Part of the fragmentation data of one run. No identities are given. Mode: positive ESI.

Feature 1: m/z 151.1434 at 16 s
76.076  100.0
58.068  31.5
135.029  13.2
59.076  9.8
110.035  5.8
77.080  4.6

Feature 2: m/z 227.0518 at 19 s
112.050  100.0
142.084  37.3
137.043  28.2
95.026  7.6
96.083  6.3
70.066  5.3

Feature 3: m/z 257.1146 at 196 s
257.115  100.0
212.090  23.4
167.024  11.5
229.080  10.7
187.100  6.0
131.001  5.6
214.115  5.2

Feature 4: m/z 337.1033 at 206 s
185.106  100.0
173.107  40.8
319.130  31.1
164.057  25.9
291.136  23.3
266.141  22.4
186.108  20.3
277.106  20.1
251.126  14.1
214.134  13.0
174.111  12.7
197.106  12.7
152.057  12.2
222.102  10.7
219.097  9.9
293.152  9.6
91.054  9.2
321.127  9.0
335.141  8.0
294.138  7.8
202.073  7.6
267.143  6.6

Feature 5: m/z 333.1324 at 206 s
185.107  100.0
173.106  63.4
319.132  57.5
289.120  42.4
202.073  26.3
291.135  24.4
164.057  22.0
277.111  19.8
149.055  19.7
266.139  19.7
217.081  17.7
293.153  16.6
214.132  15.6
224.109  12.1
251.124  11.6
249.117  11.5
91.055  11.1
294.137  10.8
212.124  10.7
165.063  10.2
317.116  10.1
203.076  10.0

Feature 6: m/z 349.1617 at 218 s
231.098  100.0
220.105  15.4
287.163  15.3
232.099  15.1
204.087  9.3
219.098  8.5
206.103  8.3
304.166  7.1
247.095  7.0
203.080  5.8
205.084  5.7
190.080  5.6
221.114  5.5
249.104  5.5
202.071  5.1
204.112  4.8
305.160  4.8

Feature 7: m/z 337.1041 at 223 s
231.098  100.0
220.104  31.1
204.088  19.6
291.153  16.7
219.099  16.6
290.147  12.1
203.079  11.9
247.095  11.3
202.073  10.5
273.145  10.2
165.063  8.4
275.124  7.4
249.107  6.7
214.074  6.3
205.083  6.2
232.103  5.7
221.116  5.1

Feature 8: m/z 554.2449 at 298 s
554.246  100.0
475.345  15.1
536.240  9.4
502.267  7.9
484.252  7.1
413.254  6.4
148.002  6.0
518.224  4.8
538.279  4.7
520.273  4.7
395.253  4.2
476.343  3.7

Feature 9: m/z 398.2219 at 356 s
187.111  100.0
131.086  95.8
159.115  79.9
117.072  70.7
143.087  68.4
279.090  68.0
145.102  64.8
79.054  56.3
265.078  54.4
129.070  54.1
169.101  53.3
119.085  49.4
105.070  47.5
247.066  43.6
159.080  35.9
133.099  35.1
141.070  33.6
149.061  33.2
177.125  32.8
93.070  32.4
205.121  30.1
267.088  29.3

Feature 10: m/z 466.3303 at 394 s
184.073  100.0
104.107  80.4
466.333  50.8
125.000  27.5
185.074  8.8
464.345  4.4
105.107  4.3
86.097  4.0
166.060  3.3
418.341  3.1
448.320  2.5
419.349  2.4
199.036  2.4
135.115  2.2

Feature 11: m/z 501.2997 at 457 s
461.266  100.0
341.305  35.2
462.267  19.6
477.229  12.6
443.255  10.7
195.000  9.7
342.309  8.5
495.237  7.3
381.297  7.0
308.944  6.8
120.966  6.7
310.310  5.0
228.981  3.9
154.942  3.3
382.986  3.2
364.980  3.2
326.954  3.2
461.336  3.0

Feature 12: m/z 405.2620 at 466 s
405.263  100.0
307.186  18.8
184.075  5.2
308.189  4.9
289.174  4.3
89.061  3.5
266.284  2.0

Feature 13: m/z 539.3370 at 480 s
367.321  100.0
184.073  50.4
368.325  29.4
104.108  19.7
155.010  11.2
457.354  6.3
173.020  6.2
98.986  5.0
185.076  4.4
293.285  4.2
369.328  4.0
258.113  4.0
125.002  3.4
536.404  2.9
537.403  2.6
97.102  2.4
95.084  2.2
458.353  2.2
135.117  2.1
367.245  2.0

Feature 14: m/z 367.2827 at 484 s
367.282  100.0
309.279  10.8
310.283  3.0
324.365  0.8
324.326  0.5

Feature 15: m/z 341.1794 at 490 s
341.179  100.0
241.075  7.7
283.268  6.4
183.032  4.4
111.984  3.9
141.020  3.7
184.039  3.5
229.069  3.4
109.099  3.3
201.042  2.7
211.062  2.7
281.108  2.7
105.001  2.6

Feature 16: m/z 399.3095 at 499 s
399.309  100.0
184.071  8.3
356.330  5.1
86.096  2.8

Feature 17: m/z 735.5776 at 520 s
379.284  100.0
184.073  59.6
380.286  26.4
378.297  4.7
185.077  3.7
381.287  3.4
377.307  3.3
732.592  3.1
349.275  2.9
431.306  2.1
376.315  2.0

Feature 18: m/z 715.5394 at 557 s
184.073  100.0
532.472  17.6
656.464  12.3
715.539  9.2
657.467  5.5
533.474  5.5
185.076  4.6
146.982  3.3
325.275  2.5

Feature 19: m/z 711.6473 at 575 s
184.073  100.0
185.077  13.5
709.477  3.4
325.273  3.2
125.000  3.2
349.272  3.1
367.318  2.7
708.459  2.7
186.077  2.6
708.576  2.5
264.264  2.3
709.584  2.3

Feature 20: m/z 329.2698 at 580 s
184.073  100.0
264.268  69.1
124.999  27.4
265.272  14.9
86.096  11.1
185.074  5.7
327.341  4.6
264.219  2.7
86.081  2.1
228.228  2.1
96.076  2.1
285.302  2.1

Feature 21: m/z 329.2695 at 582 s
184.072  100.0
264.268  67.2
124.999  22.9
265.271  12.8
86.096  7.1
185.077  5.9
228.231  4.9
82.065  4.5
327.343  4.1
326.340  2.7
264.199  2.1

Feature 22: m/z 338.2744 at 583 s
184.073  100.0
264.268  70.7
124.999  17.3
265.271  12.4
86.097  5.9
185.076  4.6
228.232  3.4
135.115  3.0
121.102  2.9
114.091  2.6
95.086  2.5
97.101  2.3

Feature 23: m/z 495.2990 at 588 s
495.299  100.0
184.072  1.1

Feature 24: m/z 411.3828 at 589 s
184.072  100.0
109.101  24.5
124.998  11.8
264.271  10.2
395.359  6.5
185.074  6.1
86.098  5.3
149.130  3.6

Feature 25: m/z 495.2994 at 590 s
495.299  100.0
184.073  16.6
264.267  7.8
242.285  7.2

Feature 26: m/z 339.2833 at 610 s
184.073  100.0
124.999  18.9
266.284  6.2
185.074  5.4
264.267  4.9
337.110  3.8

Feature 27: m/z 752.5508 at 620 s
184.073  100.0
339.288  30.5
185.076  15.6
186.077  8.2
752.557  8.1
709.512  6.7
750.541  6.3
418.307  5.4
164.006  3.8
749.615  3.5
615.570  3.5
710.520  3.4
340.291  2.9
120.966  2.7
124.999  2.5

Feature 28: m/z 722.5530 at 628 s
722.554  100.0
184.072  47.1
185.076  2.7
581.490  2.5
582.493  1.4
125.000  1.0
719.517  1.0

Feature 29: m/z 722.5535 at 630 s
722.554  100.0
184.072  98.0
185.076  5.6
581.490  4.4
125.000  2.2
719.516  2.0

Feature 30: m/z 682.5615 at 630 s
264.268  100.0
184.072  47.9
265.270  18.6
185.074  16.6
252.266  11.4
282.279  11.1
682.567  11.0
679.478  8.1
186.079  7.7
680.485  5.1
256.264  4.7
502.496  4.5
490.492  3.5
520.521  3.4
680.575  3.4

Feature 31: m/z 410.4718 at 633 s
410.472  100.0
184.072  13.6
264.268  6.4

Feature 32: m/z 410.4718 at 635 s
410.471  100.0
184.070  10.1
264.268  3.6

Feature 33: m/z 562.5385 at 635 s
562.538  100.0
282.279  3.4
559.514  2.9
310.312  2.4
560.518  2.3
352.303  2.2
126.037  1.6
559.426  1.1
559.365  1.0
309.329  0.9

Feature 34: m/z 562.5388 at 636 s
562.538  100.0
559.519  5.7
560.523  3.4
310.309  3.2
264.268  2.9
352.306  1.9
126.038  1.9
324.273  1.8
278.283  1.5
184.073  1.3
282.279  1.2
559.368  1.2
306.317  1.1
327.328  1.1
268.300  0.9

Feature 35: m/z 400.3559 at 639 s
400.358  100.0
124.075  16.4
112.074  12.5
184.073  5.0
125.076  2.7
138.091  2.1

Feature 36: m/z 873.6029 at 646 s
873.603  100.0
184.072  30.1
870.600  2.9
621.422  2.3
505.338  2.2
447.288  1.7
186.121  1.6
871.702  1.6
389.249  1.5
733.609  1.5
737.501  1.5
871.598  1.4
563.380  1.4
233.173  1.3
679.460  1.3
870.737  1.2
734.619  1.2
185.069  1.2
117.091  1.1
215.147  1.1
870.693  1.1
795.531  1.1

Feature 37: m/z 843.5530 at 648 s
843.554  100.0
184.071  10.7
475.283  2.4
533.332  2.3
592.379  2.1
707.455  2.1
591.378  2.0
200.122  1.8
337.104  1.8
417.240  1.8
659.508  1.7
841.574  1.6
157.123  1.5
185.075  1.5
476.287  1.5
649.430  1.5
765.483  1.3
820.539  1.3
841.639  1.2

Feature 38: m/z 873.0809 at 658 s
873.079  100.0
184.071  12.3
533.334  3.2
591.371  2.3
475.284  2.3
417.245  2.1
870.594  1.7
649.402  1.7
871.095  1.6
707.461  1.6
592.376  1.5
870.109  1.5
849.579  1.4
87.042  1.3
733.614  1.3
157.122  1.2
476.292  1.1
185.080  1.0
258.163  1.0
765.491  1.0
871.506  1.0
200.121  1.0

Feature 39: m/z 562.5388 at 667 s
562.539  100.0
126.037  2.9
352.301  2.5
324.272  2.4
559.518  1.6
560.388  1.5
278.285  1.4
306.317  1.2
560.585  1.2
559.389  1.2
268.300  1.1

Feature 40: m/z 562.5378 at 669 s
562.538  100.0
282.282  2.5
126.039  1.9
560.515  1.5
95.087  1.5
268.296  1.3
278.280  1.3
352.303  1.3
559.517  1.3
306.314  1.2
324.273  1.2
296.335  1.1
366.315  1.0

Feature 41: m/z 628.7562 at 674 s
628.757  100.0
530.378  20.6
586.434  15.9
474.312  13.2
625.310  5.1
625.395  3.9
418.246  3.7
531.365  3.3
475.315  3.2
625.488  3.2

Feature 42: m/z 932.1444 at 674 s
930.619  100.0
932.143  91.4
447.300  2.4
707.444  2.3
389.249  2.2

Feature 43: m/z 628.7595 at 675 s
628.759  100.0
625.389  9.0
530.369  7.7
612.738  7.6
474.312  7.4
349.212  6.4
625.311  5.7
586.425  5.4

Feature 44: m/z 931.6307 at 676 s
931.629  100.0
475.287  3.6
591.367  3.6
533.329  3.1
928.141  3.0
765.497  2.8
87.044  2.7
99.079  2.5
649.408  2.5
707.438  2.3
417.254  2.1
908.107  2.1
928.643  2.1
649.450  2.0
235.156  1.9
650.423  1.9
881.581  1.9
882.587  1.8
287.687  1.8
157.103  1.7

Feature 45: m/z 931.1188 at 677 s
931.121  100.0
707.450  3.1
928.637  3.0
475.286  2.8
417.245  2.7
649.410  2.6
765.507  2.1
359.202  2.0
87.045  2.0
881.580  1.9
200.122  1.9
591.374  1.7
928.154  1.7
823.543  1.6
533.341  1.6
534.334  1.4
287.185  1.4
233.169  1.3
177.118  1.3
908.132  1.2
476.285  1.2

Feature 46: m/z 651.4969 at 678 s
651.496  100.0
648.438  5.7
264.267  4.2
648.107  3.0
327.228  2.1
649.429  2.0
648.499  1.9
648.544  1.7
649.097  1.6
648.766  1.5

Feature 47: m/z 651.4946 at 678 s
651.496  100.0
648.432  10.7
264.268  7.3
648.102  6.7
649.111  3.7
648.772  3.4
649.426  2.8
282.283  2.7
371.193  2.1
252.275  2.0

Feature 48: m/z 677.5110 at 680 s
677.512  100.0
184.072  19.2
264.267  5.1
282.279  1.6
185.078  1.2
265.266  0.9
252.264  0.8
658.658  0.6
675.566  0.6

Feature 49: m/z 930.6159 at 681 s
930.619  100.0
533.332  5.0
765.488  5.0
475.284  4.9
649.415  4.3
928.648  4.0
928.131  3.7
881.579  3.2

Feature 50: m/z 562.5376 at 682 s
560.501  100.0
562.537  37.9

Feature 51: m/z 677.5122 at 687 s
677.513  100.0
184.072  20.0
264.269  3.2
185.074  1.1

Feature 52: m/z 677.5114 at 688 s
677.511  100.0
184.072  10.2
124.997  0.7

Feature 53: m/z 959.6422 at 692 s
959.639  100.0
533.333  2.5
823.533  2.4

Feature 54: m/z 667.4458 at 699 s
667.449  100.0
664.514  4.3
389.250  3.6

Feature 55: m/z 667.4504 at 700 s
667.451  100.0
153.041  6.7
651.435  4.4

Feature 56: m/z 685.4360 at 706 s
685.436  100.0
683.428  0.7

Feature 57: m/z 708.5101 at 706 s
607.391  100.0
663.455  97.2
551.328  78.3
495.264  51.6
664.460  51.4
608.395  36.4
552.332  31.5
708.509  24.2
496.270  19.0
609.396  13.3
665.458  9.6
439.204  8.0
553.332  6.7
705.550  6.7
706.548  5.0
497.276  4.6
705.473  4.1
607.285  3.6
440.210  3.5

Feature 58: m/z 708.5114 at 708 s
607.391  100.0
551.327  84.5
663.454  83.7
495.265  57.8
608.394  45.1
664.457  43.8
552.332  29.6
708.511  22.7
496.269  19.2
439.203  9.2
609.396  8.7
665.462  8.3
553.338  5.2
497.271  4.1
440.206  2.7
705.542  2.6
610.401  2.0

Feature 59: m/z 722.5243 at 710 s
685.435  100.0
686.438  27.2
551.327  20.9
607.390  20.5
663.453  16.3
495.266  15.5
608.394  9.1
664.454  7.6
552.331  6.7
496.269  4.7
60.083  2.4
439.203  2.2
609.396  2.1

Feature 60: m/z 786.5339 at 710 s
124.086  100.0
125.082  37.6
607.389  21.5
123.090  20.7
184.072  18.0
663.454  17.7
551.328  15.3
495.265  10.3
608.396  8.3
664.460  7.7
552.334  6.1
126.082  3.7
127.086  2.8
496.268  2.6
665.465  2.1

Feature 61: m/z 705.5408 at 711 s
705.543  100.0
607.390  25.4
551.330  24.3
663.453  22.6
495.268  13.4
608.397  6.4
664.458  6.2
552.332  5.6
496.269  4.5
439.201  3.0
184.075  2.4
609.392  1.7
702.579  1.0
665.460  0.8

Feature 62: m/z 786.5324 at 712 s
184.072  100.0
124.086  97.6
125.082  27.1
123.093  20.0
551.329  19.2
663.457  16.7
607.392  12.9
649.521  10.1
608.399  7.8
495.272  6.8
664.458  6.8
650.515  6.2
645.477  4.3
552.339  4.1
663.377  3.8

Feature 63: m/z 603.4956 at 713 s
603.498  100.0
601.463  4.0

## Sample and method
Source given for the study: food metagenome
Acquired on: maXis
Material: xs trout 15
Method: dilution 1x
Project: GFOP - subsets - Qemistree
Tags: food, global foodomics
